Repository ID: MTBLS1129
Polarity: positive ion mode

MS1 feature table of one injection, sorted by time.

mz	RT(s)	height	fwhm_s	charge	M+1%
550.628	250	6.9e3	2	-	-
754.657	250	6.6e3	1	-	-
549.628	250	5.9e3	2	-	-
550.338	250	5.8e3	1	-	-
550.481	250	5.8e3	2	-	-
646.895	250	5.5e3	2	-	-
645.734	250	2.2e4	3	3	61
645.078	250	2.2e4	3	-	-
652.413	250	1.9e4	3	2	61
644.908	250	1.8e4	3	3	92
771.473	250	1.3e4	2	-	-
770.484	250	1.3e4	2	-	-
948.826	250	1.2e4	2	-	-
646.728	250	1.1e4	2	-	-
771.277	250	1.1e4	2	-	-
644.741	250	1.1e4	2	-	-
556.208	250	1.0e4	2	-	-
646.560	250	9.7e3	3	-	-
969.352	250	9.6e3	2	-	-
779.087	250	9.4e3	2	-	-
652.746	250	9.4e3	2	3	173
988.767	250	9.4e3	2	-	-
652.082	250	9.2e3	2	-	-
780.281	250	8.8e3	2	-	-
969.600	250	8.5e3	2	-	-
771.080	250	7.9e3	2	-	-
959.833	250	7.8e3	2	-	-
556.771	250	7.7e3	2	-	-
556.348	250	7.3e3	2	-	-
779.882	250	7.0e3	3	-	-
970.843	250	6.6e3	2	-	-
642.232	250	6.5e3	3	-	-
561.644	250	6.5e3	2	-	-
642.073	250	6.4e3	2	-	-
563.061	250	6.3e3	2	-	-
947.088	250	6.3e3	1	-	-
555.920	250	6.1e3	2	-	-
556.630	250	5.9e3	2	-	-
778.885	250	5.9e3	2	-	-
971.094	250	5.8e3	2	-	-
547.336	250	5.7e3	2	-	-
649.402	250	5.5e3	2	-	-
991.120	250	5.5e3	3	-	-
553.775	250	5.4e3	1	-	-
772.268	250	5.3e3	1	-	-
569.210	250	4.4e3	2	-	-
652.247	251	1.9e4	2	3	78
653.241	251	1.7e4	3	2	49
770.283	251	1.2e4	2	-	-
779.289	251	1.2e4	2	-	-
568.785	251	9.5e3	3	-	-
779.489	251	9.4e3	2	-	-
780.082	251	9.0e3	2	-	-
562.353	251	8.9e3	2	-	-
556.062	251	8.8e3	3	-	-
562.496	251	8.7e3	2	-	-
575.784	251	8.3e3	2	-	-
561.789	251	7.6e3	2	-	-
569.352	251	7.4e3	2	-	-
568.082	251	7.2e3	2	-	-
653.896	251	7.1e3	2	3	89
780.478	251	7.1e3	2	-	-
569.494	251	7.1e3	2	-	-
660.088	251	6.9e3	2	-	-
980.354	251	6.9e3	2	2	99
661.406	251	6.7e3	2	-	-
788.292	251	6.7e3	2	-	-
563.205	251	6.7e3	2	-	-
653.582	251	6.6e3	1	-	-
562.211	251	6.3e3	2	-	-
969.841	251	6.2e3	2	-	-
797.685	251	6.1e3	2	-	-
656.741	251	6.0e3	2	-	-
981.848	251	5.5e3	1	-	-
788.691	251	5.2e3	2	-	-
555.499	251	5.0e3	2	-	-
571.933	251	5.0e3	2	-	-
760.579	251	4.9e3	18	-	-
257.975	251	4.6e3	2	-	-
659.586	251	1.5e4	3	3	65
659.753	251	1.4e4	3	2	75
660.407	251	1.4e4	3	3	79
667.091	251	1.1e4	3	-	-
787.890	251	1.0e4	3	-	-
788.094	251	9.7e3	2	-	-
568.640	251	9.3e3	2	1	56
661.239	251	9.1e3	2	-	-
770.680	251	8.4e3	3	-	-
575.075	251	8.4e3	2	-	-
788.886	251	8.1e3	2	-	-
796.900	251	7.9e3	2	-	-
567.935	251	7.7e3	3	-	-
568.932	251	7.5e3	2	-	-
581.506	251	7.2e3	2	-	-
980.604	251	7.2e3	2	-	-
991.359	251	7.2e3	2	-	-
668.742	251	7.1e3	2	-	-
562.636	251	6.3e3	2	-	-
574.365	251	6.2e3	2	-	-
781.076	251	6.2e3	2	-	-
575.217	251	6.0e3	3	-	-
805.903	251	5.9e3	2	-	-
656.910	251	5.8e3	2	-	-
797.104	251	5.6e3	2	-	-
661.573	251	5.3e3	1	-	-
664.244	251	4.9e3	3	-	-
667.747	251	1.4e4	3	2	53
667.915	251	1.2e4	2	3	62
666.920	251	1.1e4	2	3	74
674.256	251	1.0e4	2	3	75
581.219	251	8.3e3	2	-	-
575.641	251	7.9e3	2	-	-
796.694	251	7.7e3	2	-	-
668.084	251	7.5e3	3	-	-
805.497	251	7.3e3	3	-	-
587.652	251	7.0e3	2	-	-
797.889	251	6.7e3	3	-	-
582.077	251	6.5e3	2	-	-
805.702	251	6.5e3	2	-	-
586.945	251	5.8e3	2	-	-
682.760	251	5.5e3	2	2	76
581.789	251	5.2e3	2	-	-
581.083	251	5.1e3	2	-	-
674.757	251	5.1e3	2	3	170
666.755	251	5.0e3	3	-	-
659.416	251	5.0e3	2	-	-
580.802	251	4.9e3	2	-	-
575.501	251	4.8e3	2	-	-
393.225	251	4.5e3	3	-	-
578.790	251	4.2e3	1	-	-
674.424	252	8.9e3	2	-	-
581.365	252	7.9e3	2	-	-
681.765	252	7.5e3	2	-	-
681.596	252	7.2e3	2	3	77
682.588	252	7.1e3	2	-	-
587.797	252	6.4e3	2	-	-
587.511	252	6.3e3	2	-	-
580.511	252	6.0e3	3	-	-
593.947	252	5.8e3	2	-	-
586.802	252	5.6e3	2	-	-
581.929	252	5.4e3	2	-	-
674.917	252	5.4e3	2	3	195
675.913	252	5.3e3	2	-	-
688.933	252	4.9e3	2	3	88
696.437	252	4.7e3	3	-	-
806.689	252	4.6e3	2	-	-
593.659	252	3.8e3	2	-	-
591.363	252	3.6e3	2	-	-
682.924	252	3.4e3	1	3	122
689.102	252	5.1e3	2	-	-
689.763	252	5.1e3	2	3	76
593.235	252	4.4e3	2	-	-
588.363	252	4.3e3	2	-	-
823.314	252	4.3e3	2	-	-
593.377	252	4.2e3	2	-	-
600.941	252	3.9e3	2	-	-
600.803	252	3.5e3	2	-	-
599.667	252	3.3e3	2	-	-
594.797	252	3.2e3	2	-	-
600.090	252	5.2e3	2	-	-
697.266	252	4.4e3	2	-	-
606.521	252	4.3e3	2	-	-
600.233	252	4.1e3	2	-	-
606.664	252	4.1e3	2	-	-
594.510	252	4.0e3	2	-	-
599.949	252	3.9e3	2	-	-
697.431	252	3.7e3	2	-	-
704.606	252	3.1e3	2	-	-
612.809	253	4.3e3	2	-	-
606.378	253	4.0e3	2	-	-
696.611	253	3.6e3	2	-	-
612.668	253	3.4e3	2	-	-
711.940	253	3.2e3	2	-	-
703.777	253	3.7e3	2	-	-
487.156	253	3.2e3	2	-	-
266.174	253	5.7e3	2	-	-
805.305	253	4.3e3	3	-	-
357.136	254	3.6e3	4	-	-
226.178	254	3.3e3	2	-	-
307.179	255	6.6e3	3	-	-
932.578	255	5.5e3	3	-	-
854.868	255	5.4e3	4	-	-
916.238	255	4.0e3	2	-	-
855.026	255	3.6e3	3	-	-
282.907	255	3.5e3	2	-	-
851.949	256	2.0e4	2	-	-
786.342	256	1.7e4	4	-	-
852.118	256	9.5e3	4	-	-
730.321	256	5.4e3	3	-	-
314.135	256	4.6e3	3	-	-
946.121	256	3.4e3	3	-	-
929.311	256	2.5e4	4	-	-
247.244	256	1.4e4	3	-	-
929.495	256	1.4e4	3	-	-
929.675	256	4.6e3	5	-	-
786.496	256	1.3e4	4	-	-
855.118	256	4.3e3	2	-	-
479.142	257	2.6e4	4	1	17
786.647	257	7.3e3	3	-	-
439.160	257	4.7e3	3	-	-
780.555	257	3.2e3	2	-	-
290.074	258	7.5e3	5	-	-
202.216	258	7.1e3	3	-	-
257.975	258	4.9e3	2	-	-
282.903	258	3.3e3	2	-	-
353.229	259	9.3e3	3	-	-
236.999	259	3.3e3	19	-	-
262.110	259	5.4e3	3	-	-
219.896	259	4.1e3	9	-	-
245.135	259	3.4e3	2	-	-
856.784	260	3.6e3	4	-	-
199.183	261	1.2e4	3	-	-
262.236	261	6.1e3	3	-	-
141.958	262	5.2e3	28	-	-
627.534	262	3.6e3	27	-	-
165.046	263	4.8e3	104	-	-
257.979	263	4.8e3	4	-	-
239.966	264	9.7e3	19	-	-
245.138	264	6.4e3	3	-	-
255.945	264	1.7e4	22	-	-
163.074	264	3.9e3	3	-	-
246.151	264	3.8e3	3	-	-
282.903	267	3.8e3	8	-	-
759.570	267	3.1e3	15	-	-
279.092	267	8.0e3	89	-	-
929.033	268	3.6e3	2	-	-
657.232	270	3.6e3	4	-	-
318.878	271	1.2e4	1	-	-
273.955	271	1.2e4	52	-	-
280.100	271	9.3e3	2	-	-
101.951	271	9.2e3	1	-	-
151.035	271	8.3e3	105	-	-
192.137	271	3.2e3	3	-	-
627.534	272	3.6e3	27	-	-
181.121	272	3.4e3	3	-	-
282.903	273	4.0e3	4	-	-
557.220	274	5.9e3	3	1	28
282.903	275	4.1e3	2	-	-
760.581	276	4.4e3	12	-	-
287.173	276	9.6e3	3	1	17
265.190	276	3.9e3	3	-	-
282.907	277	4.7e3	11	-	-
367.135	277	8.0e3	3	1	19
236.999	278	3.4e3	25	-	-
250.177	278	1.6e4	7	1	14
185.022	279	4.3e3	27	-	-
279.092	280	1.0e4	114	1	20
362.191	280	4.5e3	3	-	-
301.075	280	3.8e3	75	-	-
255.945	280	1.7e4	14	-	-
257.975	281	5.3e3	48	-	-
171.992	281	4.2e3	95	-	-
271.188	282	9.7e3	3	1	13
141.957	283	4.6e3	4	-	-
247.176	283	4.4e3	3	-	-
344.211	283	4.1e3	3	1	31
308.125	284	4.9e3	3	-	-
82.014	285	4.3e3	124	-	-
156.040	285	5.8e3	127	-	-
760.588	286	3.9e3	3	-	-
73.532	286	3.6e3	116	-	-
256.951	286	3.4e3	3	-	-
359.290	287	6.6e3	3	-	-
219.896	288	4.6e3	63	-	-
139.018	288	7.3e3	128	-	-
215.092	289	4.6e3	53	-	-
282.907	289	4.3e3	3	-	-
129.979	289	3.6e3	70	-	-
130.966	290	2.3e4	99	-	-
353.157	290	1.4e4	3	1	16
282.903	290	4.7e3	13	-	-
231.907	291	7.5e3	99	-	-
760.580	291	3.5e3	18	-	-
365.277	291	8.7e3	3	1	21
240.232	291	4.3e3	2	-	-
343.295	291	3.7e3	3	1	36
255.157	292	3.6e3	3	-	-
260.925	293	3.2e3	12	-	-
90.526	293	4.8e3	53	-	-
202.013	294	3.1e3	107	-	-
282.907	295	4.7e3	3	-	-
208.942	295	4.6e3	109	-	-
169.045	295	5.0e3	45	-	-
318.299	296	4.1e3	3	-	-
290.944	297	5.1e3	110	-	-
344.217	298	4.2e3	3	-	-
282.903	298	4.6e3	6	-	-
616.176	299	1.5e4	3	1	38
245.080	299	5.1e3	4	-	-
288.287	299	1.1e4	4	1	21
385.304	299	8.0e3	3	1	24
110.008	300	1.2e4	108	-	-
188.917	301	8.3e3	1	-	-
280.098	301	7.6e3	2	-	-
100.113	301	4.8e3	1	-	-
361.869	301	3.2e3	2	-	-
167.012	301	2.0e4	106	-	-
272.933	301	1.0e4	95	-	-
255.945	301	2.0e4	32	-	-
254.246	302	6.8e3	3	-	-
282.903	302	4.6e3	2	-	-
232.927	302	1.0e4	260	-	-
272.257	302	1.0e4	4	-	-
282.907	303	4.6e3	2	-	-
256.954	304	3.9e3	62	-	-
158.960	304	8.8e3	124	1	10
443.234	306	6.0e3	3	-	-
535.205	306	1.6e4	3	1	24
318.106	307	9.1e3	4	1	16
218.151	307	4.8e3	109	-	-
239.966	308	1.2e4	61	-	-
254.249	309	9.2e3	2	-	-
254.246	309	9.1e3	3	1	18
350.986	310	4.3e3	4	-	-
348.989	310	4.3e3	5	-	-
348.214	310	4.0e3	3	-	-
760.577	310	3.8e3	12	-	-
214.252	310	1.8e4	3	-	-
282.903	310	4.8e3	10	-	-
327.178	311	7.7e3	3	1	16
216.950	311	3.6e3	123	-	-
154.004	311	3.2e3	116	-	-
112.978	312	1.4e4	125	-	-
169.046	312	5.7e3	79	-	-
419.238	312	3.2e3	3	-	-
256.299	312	6.2e3	3	-	-
388.305	312	1.0e4	4	1	24
288.291	313	3.8e3	4	-	-
228.267	313	4.3e3	3	-	-
344.280	314	1.8e4	3	1	19
176.971	314	3.2e3	92	-	-
257.979	315	4.8e3	4	-	-
344.874	315	4.0e3	109	-	-
282.907	316	4.7e3	3	-	-
256.954	316	3.8e3	4	-	-
238.216	316	5.2e3	3	-	-
369.351	317	3.9e3	18	-	-
839.660	317	3.8e3	3	-	-
839.260	317	3.4e3	3	-	-
228.242	317	1.2e4	3	-	-
839.459	318	4.5e3	3	-	-
174.127	319	2.3e4	3	1	13
298.273	320	6.3e3	3	1	20
369.312	320	5.8e3	2	-	-
209.190	320	4.2e3	5	-	-
324.235	321	1.4e4	3	1	21
168.023	322	3.5e3	70	-	-
257.975	322	4.7e3	2	-	-
184.002	323	1.2e4	119	-	-
272.933	323	1.0e4	26	-	-
225.911	323	3.2e3	20	-	-
256.954	323	3.7e3	10	-	-
453.170	324	6.4e3	7	1	24
257.975	324	4.7e3	6	-	-
437.193	325	1.8e4	4	1	21
358.293	325	1.2e4	3	1	22
415.210	325	5.9e3	4	1	29
514.316	325	3.9e3	4	1	36
134.117	326	8.5e3	122	-	-
362.173	326	4.3e3	4	1	37
238.109	327	2.0e4	4	2	28
414.322	327	5.4e3	6	1	27
268.261	327	5.2e3	3	-	-
325.138	327	1.0e4	3	1	13
159.076	327	9.5e3	3	-	-
482.321	327	6.3e3	3	1	30
521.217	327	5.6e3	3	1	32
230.119	327	3.1e3	2	2	42
307.127	327	8.3e3	3	1	21
337.233	329	5.0e3	6	-	-
293.209	329	8.5e3	6	1	17
226.145	329	3.6e3	4	-	-
370.294	330	9.8e3	4	1	22
468.306	330	9.6e3	3	1	22
395.326	330	5.7e3	3	1	30
457.230	330	5.9e3	3	1	32
627.533	330	4.0e3	17	-	-
318.878	331	1.1e4	1	-	-
316.057	331	1.1e4	2	-	-
273.955	331	8.0e3	38	-	-
280.095	331	6.2e3	2	-	-
361.869	331	3.3e3	2	-	-
539.208	331	1.1e4	4	1	28
282.903	331	4.7e3	22	-	-
255.945	331	1.9e4	53	-	-
531.266	332	4.8e3	3	1	29
257.979	332	4.0e3	3	-	-
258.278	332	5.8e3	3	1	20
318.300	333	2.4e4	4	1	18
272.200	333	1.2e4	4	-	-
256.168	333	4.4e3	3	-	-
288.200	334	3.6e3	2	-	-
168.023	335	3.4e3	47	-	-
239.966	335	1.1e4	29	-	-
185.114	335	4.6e3	89	-	-
455.383	336	1.3e4	3	1	27
257.979	336	4.4e3	5	-	-
426.262	336	3.8e3	3	-	-
256.954	336	3.8e3	12	-	-
426.258	336	3.5e3	3	-	-
